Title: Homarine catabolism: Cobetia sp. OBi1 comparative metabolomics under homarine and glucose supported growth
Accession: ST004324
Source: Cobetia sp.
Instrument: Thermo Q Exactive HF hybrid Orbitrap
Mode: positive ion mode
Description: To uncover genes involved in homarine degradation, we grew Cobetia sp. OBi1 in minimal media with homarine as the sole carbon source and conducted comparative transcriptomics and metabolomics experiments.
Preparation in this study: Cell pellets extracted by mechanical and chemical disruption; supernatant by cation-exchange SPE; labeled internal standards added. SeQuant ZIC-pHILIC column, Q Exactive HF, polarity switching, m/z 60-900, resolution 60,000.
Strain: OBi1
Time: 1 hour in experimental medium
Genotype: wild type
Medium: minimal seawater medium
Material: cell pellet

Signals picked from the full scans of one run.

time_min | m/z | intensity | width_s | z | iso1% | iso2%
8.62 | 194.085 | 1.7e5 | 73 | - | - | -
8.65 | 212.095 | 3.1e6 | 74 | 1 | 7 | -
8.70 | 130.086 | 2.3e6 | 14 | 1 | 7 | -
8.70 | 84.081 | 3.0e5 | 15 | 1 | 6 | -
8.86 | 127.050 | 2.0e6 | 15 | 1 | 5 | -
8.86 | 81.045 | 1.8e5 | 20 | 1 | 8 | -
8.86 | 122.072 | 1.5e5 | 15 | 1 | 8 | -
9.01 | 112.062 | 1.3e5 | 12 | - | - | -
9.04 | 70.066 | 5.7e5 | 21 | 1 | 5 | -
9.05 | 116.071 | 5.0e6 | 14 | 1 | 5 | -
9.05 | 106.087 | 3.2e5 | 23 | 1 | 5 | -
9.07 | 123.115 | 2.7e6 | 14 | 1 | 6 | 1
9.07 | 122.109 | 6.7e5 | 14 | - | - | -
9.07 | 121.102 | 1.6e5 | 15 | - | - | -
9.09 | 77.110 | 1.7e5 | 14 | 1 | 5 | -
9.15 | 284.099 | 1.8e6 | 16 | 1 | 11 | 1
9.15 | 152.057 | 1.6e6 | 16 | 1 | 6 | -
9.15 | 182.081 | 5.1e5 | 17 | 1 | 11 | -
9.15 | 289.084 | 2.7e5 | 15 | 1 | 12 | -
9.15 | 157.042 | 2.2e5 | 16 | 1 | 7 | -
9.18 | 643.325 | 3.2e5 | 21 | 1 | 32 | -
9.18 | 322.166 | 1.3e5 | 20 | - | - | -
9.20 | 136.076 | 1.3e5 | 18 | - | - | -
9.20 | 206.103 | 1.3e5 | 13 | 1 | 10 | -
9.25 | 60.045 | 2.1e5 | 25 | - | - | -
9.29 | 144.066 | 2.7e6 | 16 | 1 | 6 | -
9.29 | 130.050 | 3.8e5 | 14 | - | - | -
9.29 | 115.087 | 2.8e5 | 14 | - | - | -
9.29 | 68.050 | 1.5e5 | 5 | - | - | -
9.31 | 161.092 | 1.4e7 | 17 | 1 | 6 | -
9.31 | 84.045 | 3.3e5 | 17 | - | - | -
9.37 | 389.057 | 1.2e5 | 10 | - | - | -
9.38 | 60.065 | 4.1e5 | 39 | - | - | -
9.41 | 68.050 | 5.1e5 | 6 | - | - | -
9.43 | 145.082 | 3.7e5 | 13 | - | - | -
9.43 | 88.064 | 2.5e5 | 28 | - | - | -
9.45 | 101.072 | 4.7e5 | 19 | - | - | -
9.45 | 723.053 | 1.7e5 | 30 | - | - | -
9.46 | 143.524 | 2.6e5 | 10 | - | - | -
9.46 | 142.641 | 2.3e5 | 7 | - | - | -
9.46 | 102.055 | 1.8e5 | 14 | - | - | -
9.46 | 227.269 | 1.4e5 | 18 | - | - | -
9.48 | 143.081 | 8.3e8 | 17 | 1 | 7 | -
9.48 | 97.077 | 1.2e7 | 17 | 1 | 6 | -
9.48 | 144.079 | 5.7e6 | 18 | - | - | -
9.48 | 201.135 | 6.2e5 | 13 | - | - | -
9.48 | 555.057 | 5.6e5 | 29 | - | - | -
9.48 | 285.156 | 2.0e5 | 7 | - | - | -
9.48 | 98.073 | 1.4e5 | 11 | - | - | -
9.48 | 142.262 | 1.2e5 | 19 | - | - | -
9.49 | 142.638 | 8.1e5 | 13 | - | - | -
9.49 | 143.527 | 7.8e5 | 8 | - | - | -
9.49 | 68.050 | 6.1e5 | 11 | - | - | -
9.49 | 98.084 | 4.5e5 | 17 | - | - | -
9.49 | 714.565 | 1.5e5 | 11 | - | - | -
9.51 | 60.045 | 5.3e5 | 25 | - | - | -
9.52 | 444.057 | 2.9e5 | 36 | - | - | -
9.52 | 71.038 | 1.8e5 | 28 | - | - | -
9.54 | 707.077 | 1.1e6 | 29 | 1 | 10 | -
9.54 | 221.059 | 2.7e5 | 18 | - | - | -
9.54 | 142.922 | 2.6e5 | 17 | - | - | -
9.54 | 143.240 | 2.2e5 | 4 | - | - | -
9.54 | 339.049 | 1.9e5 | 15 | - | - | -
9.54 | 605.065 | 1.7e5 | 35 | - | - | -
9.54 | 720.056 | 1.2e5 | 30 | - | - | -
9.55 | 713.068 | 8.7e6 | 34 | - | - | -
9.55 | 711.071 | 7.5e6 | 33 | - | - | -
9.55 | 717.062 | 4.1e6 | 33 | - | - | -
9.55 | 553.060 | 1.1e6 | 27 | - | - | -
9.55 | 340.048 | 8.0e5 | 40 | - | - | -
9.55 | 716.062 | 7.5e5 | 30 | - | - | -
9.55 | 550.064 | 5.0e5 | 26 | - | - | -
9.55 | 336.054 | 4.3e5 | 42 | - | - | -
9.55 | 446.054 | 3.6e5 | 33 | - | - | -
9.55 | 143.171 | 3.1e5 | 4 | - | - | -
9.55 | 143.207 | 2.9e5 | 17 | - | - | -
9.55 | 607.061 | 2.4e5 | 19 | - | - | -
9.55 | 499.059 | 2.2e5 | 26 | - | - | -
9.55 | 287.045 | 2.1e5 | 24 | - | - | -
9.55 | 181.038 | 1.9e5 | 44 | - | - | -
9.57 | 608.060 | 1.6e5 | 19 | - | - | -
9.57 | 553.559 | 1.5e5 | 21 | - | - | -
9.57 | 501.055 | 1.4e5 | 32 | - | - | -
9.58 | 60.058 | 1.4e5 | 23 | - | - | -
9.60 | 551.063 | 6.4e5 | 27 | - | - | -
9.60 | 448.052 | 1.8e5 | 36 | - | - | -
9.62 | 715.065 | 7.3e6 | 34 | - | - | -
9.62 | 552.061 | 1.1e6 | 27 | - | - | -
9.62 | 554.058 | 9.0e5 | 27 | - | - | -
9.62 | 718.060 | 3.9e5 | 18 | - | - | -
9.62 | 556.055 | 3.1e5 | 27 | 1 | 47 | -
9.62 | 285.047 | 3.0e5 | 37 | - | - | -
9.62 | 549.066 | 1.3e5 | 27 | - | - | -
9.62 | 819.075 | 1.2e5 | 6 | - | - | -
9.63 | 709.074 | 3.8e6 | 34 | 1 | 15 | -
9.63 | 719.059 | 1.7e6 | 33 | - | - | -
9.63 | 714.066 | 1.3e6 | 27 | - | - | -
9.63 | 712.069 | 1.2e6 | 27 | - | - | -
9.63 | 338.051 | 7.8e5 | 46 | - | - | -
9.63 | 179.041 | 7.2e5 | 38 | - | - | -
9.63 | 721.056 | 5.8e5 | 34 | - | - | -
9.63 | 177.044 | 5.7e5 | 42 | - | - | -
9.63 | 342.045 | 2.9e5 | 46 | - | - | -
9.63 | 391.054 | 2.4e5 | 7 | - | - | -
9.63 | 497.061 | 2.0e5 | 6 | - | - | -
9.63 | 606.063 | 1.9e5 | 6 | - | - | -
9.63 | 658.068 | 1.4e5 | 9 | - | - | -
9.65 | 393.051 | 2.2e5 | 36 | - | - | -
9.65 | 283.051 | 2.1e5 | 21 | - | - | -
9.66 | 60.058 | 1.2e5 | 8 | - | - | -
9.76 | 60.045 | 2.6e5 | 7 | - | - | -
9.83 | 212.095 | 2.2e6 | 43 | 1 | 7 | -
9.83 | 160.134 | 1.7e5 | 12 | - | - | -
9.84 | 247.058 | 1.0e6 | 11 | 1 | 7 | 2
9.84 | 250.988 | 9.5e5 | 70 | - | - | -
9.84 | 203.103 | 3.4e5 | 19 | - | - | -
9.84 | 98.985 | 1.7e5 | 10 | - | - | -
9.84 | 146.118 | 1.4e5 | 12 | 1 | 9 | -
9.84 | 265.004 | 1.2e5 | 40 | - | - | -
9.84 | 185.092 | 1.1e5 | 19 | 1 | 10 | -
9.86 | 268.015 | 1.3e5 | 73 | - | - | -
9.86 | 239.139 | 1.2e5 | 64 | 1 | 15 | -
9.88 | 296.046 | 3.8e5 | 65 | 1 | 5 | -
9.88 | 269.040 | 2.8e5 | 10 | - | - | -
9.88 | 80.949 | 1.3e5 | 5 | - | - | -
9.89 | 162.076 | 4.6e6 | 9 | 1 | 6 | 1
9.89 | 98.061 | 5.3e5 | 10 | 1 | 5 | -
9.89 | 171.113 | 4.8e5 | 83 | - | - | -
9.89 | 144.066 | 4.1e5 | 11 | 1 | 6 | -
9.89 | 116.071 | 1.9e5 | 11 | 1 | 5 | -
9.89 | 291.022 | 1.2e5 | 10 | 1 | 8 | -
9.93 | 344.092 | 1.4e5 | 12 | 1 | 14 | -
9.93 | 173.092 | 1.2e5 | 15 | 1 | 8 | -
10.01 | 74.061 | 2.7e5 | 18 | 1 | 4 | -
10.03 | 120.066 | 2.5e6 | 15 | 1 | 4 | -
10.03 | 104.071 | 2.3e6 | 57 | - | - | -
10.03 | 102.055 | 3.3e5 | 15 | 1 | 4 | -
10.03 | 234.077 | 2.7e5 | 47 | - | - | -
10.03 | 164.030 | 2.0e5 | 14 | 1 | 4 | -
10.03 | 353.937 | 1.5e5 | 109 | - | - | -
10.12 | 174.011 | 1.3e5 | 17 | - | - | -
10.14 | 142.098 | 3.0e6 | 34 | - | - | -
10.14 | 130.047 | 7.8e5 | 16 | - | - | -
10.14 | 125.071 | 2.2e5 | 37 | 1 | 8 | -
10.14 | 152.029 | 1.5e5 | 15 | - | - | -
10.19 | 124.087 | 5.5e5 | 34 | - | - | -
10.19 | 143.101 | 1.9e5 | 33 | 1 | 5 | -
10.23 | 812.141 | 1.7e5 | 23 | 1 | 28 | -
10.28 | 146.081 | 4.4e5 | 13 | 1 | 6 | -
10.40 | 279.101 | 4.0e5 | 12 | 1 | 11 | 4
10.40 | 132.102 | 2.1e5 | 17 | 1 | 7 | -
10.51 | 105.043 | 1.6e5 | 47 | - | - | -
10.51 | 383.116 | 1.2e5 | 12 | 1 | 13 | -
10.53 | 346.198 | 3.0e6 | 12 | 1 | 17 | 2
10.53 | 203.053 | 4.8e5 | 12 | 1 | 7 | -
10.58 | 111.069 | 5.5e5 | 8 | - | - | -
10.61 | 219.048 | 3.2e5 | 6 | 1 | 7 | -
10.61 | 110.072 | 2.4e5 | 16 | 1 | 7 | 15
10.61 | 174.088 | 1.9e5 | 17 | 1 | 7 | 17
10.63 | 157.074 | 2.4e6 | 14 | 1 | 6 | -
10.63 | 156.077 | 8.7e5 | 13 | - | - | -
10.63 | 106.087 | 1.7e5 | 129 | - | - | -
10.64 | 190.108 | 1.4e5 | 33 | 1 | 11 | -
10.66 | 291.069 | 6.7e6 | 11 | 1 | 10 | 2
10.66 | 307.043 | 6.3e5 | 12 | 1 | 11 | 30
10.67 | 88.076 | 1.1e6 | 69 | - | - | -
10.67 | 559.149 | 9.3e5 | 13 | 1 | 22 | 5
10.69 | 90.056 | 8.6e6 | 11 | 1 | 3 | -
10.69 | 131.082 | 3.4e6 | 10 | 1 | 5 | -
10.69 | 358.135 | 9.5e5 | 10 | 1 | 14 | 3
10.69 | 161.092 | 3.6e5 | 15 | - | - | -
10.69 | 88.040 | 2.4e5 | 10 | - | - | -
10.69 | 134.081 | 1.9e5 | 10 | 1 | 7 | -
10.71 | 361.154 | 3.3e5 | 9 | 1 | 16 | -
10.71 | 144.066 | 1.8e5 | 12 | - | - | -
10.72 | 93.074 | 3.4e6 | 12 | 1 | 3 | -
10.75 | 286.114 | 9.0e6 | 11 | 1 | 10 | 2
10.75 | 314.145 | 7.2e5 | 11 | 1 | 15 | 3
10.75 | 85.029 | 3.1e5 | 13 | - | - | -
10.75 | 269.087 | 1.7e5 | 11 | - | - | -
10.75 | 145.050 | 1.6e5 | 11 | - | - | -
10.77 | 97.029 | 2.1e5 | 12 | - | - | -
10.78 | 290.135 | 1.5e5 | 15 | - | - | -
10.80 | 138.055 | 4.1e6 | 4 | 1 | 6 | -
10.80 | 143.082 | 4.1e6 | 4 | 1 | 6 | -
10.80 | 276.196 | 1.7e5 | 72 | - | - | -
10.80 | 196.108 | 1.3e5 | 7 | - | - | -
10.81 | 147.077 | 7.2e7 | 12 | 1 | 6 | 1
10.81 | 130.050 | 4.4e7 | 13 | 1 | 6 | 1
10.81 | 171.077 | 4.0e6 | 12 | 1 | 8 | 1
10.83 | 84.045 | 8.6e6 | 14 | 1 | 5 | -
10.83 | 101.071 | 9.3e5 | 14 | 1 | 5 | -
10.83 | 102.055 | 3.8e5 | 15 | 1 | 5 | -
10.84 | 148.074 | 5.0e5 | 12 | 1 | 6 | -
10.84 | 74.061 | 2.8e5 | 16 | - | - | -
10.84 | 119.090 | 1.5e5 | 739 | - | - | -
10.84 | 80.050 | 1.2e5 | 16 | - | - | -
10.86 | 60.058 | 1.4e5 | 12 | - | - | -
10.88 | 120.066 | 2.8e6 | 13 | 1 | 4 | -
10.88 | 131.047 | 1.8e5 | 12 | - | - | -
